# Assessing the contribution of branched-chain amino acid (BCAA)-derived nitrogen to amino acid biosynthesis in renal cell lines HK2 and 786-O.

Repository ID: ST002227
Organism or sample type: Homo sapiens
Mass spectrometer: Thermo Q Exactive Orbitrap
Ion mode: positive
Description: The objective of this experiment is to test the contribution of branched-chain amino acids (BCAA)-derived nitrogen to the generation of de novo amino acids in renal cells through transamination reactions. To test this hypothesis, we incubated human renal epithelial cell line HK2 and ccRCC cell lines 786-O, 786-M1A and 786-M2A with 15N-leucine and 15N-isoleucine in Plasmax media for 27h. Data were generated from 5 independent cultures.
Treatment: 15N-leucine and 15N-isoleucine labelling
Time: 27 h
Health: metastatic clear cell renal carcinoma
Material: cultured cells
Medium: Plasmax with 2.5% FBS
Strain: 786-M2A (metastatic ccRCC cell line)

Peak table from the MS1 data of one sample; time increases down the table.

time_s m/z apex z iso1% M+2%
414 177.054 1.8e5 - - -
414 724.011 1.6e5 - - -
414 114.066 1.4e5 - - -
414 346.998 1.3e5 - - -
414 78.784 1.2e5 - - -
414 79.671 1.2e5 - - -
414 180.086 1.2e5 - - -
414 116.107 9.6e4 - - -
414 133.086 9.3e4 - - -
416 283.049 8.2e5 - - -
416 345.001 2.1e5 - - -
416 78.785 1.7e5 - - -
416 392.050 1.3e5 - - -
416 337.050 1.2e5 - - -
416 553.556 1.1e5 - - -
417 395.046 6.5e5 - - -
417 507.043 1.1e5 - - -
417 451.008 1.0e5 - - -
418 98.984 4.4e5 - - -
418 344.041 3.4e5 - - -
418 364.550 1.4e5 - - -
418 230.046 1.3e5 - - -
418 661.058 8.4e4 - - -
420 162.167 6.5e5 - - -
420 162.127 4.1e5 - - -
420 181.037 2.7e5 - - -
420 498.055 2.2e5 - - -
420 452.043 2.2e5 - - -
421 177.043 1.0e6 - - -
421 397.043 3.1e5 - - -
421 654.070 2.1e5 - - -
421 452.393 2.0e5 - - -
421 164.136 1.4e5 - - -
422 198.010 4.7e5 - - -
422 722.014 3.2e5 - - -
422 162.075 2.7e5 - - -
422 79.673 1.6e5 - - -
423 553.057 1.1e6 - - -
423 609.056 8.4e5 - - -
423 551.060 7.2e5 - - -
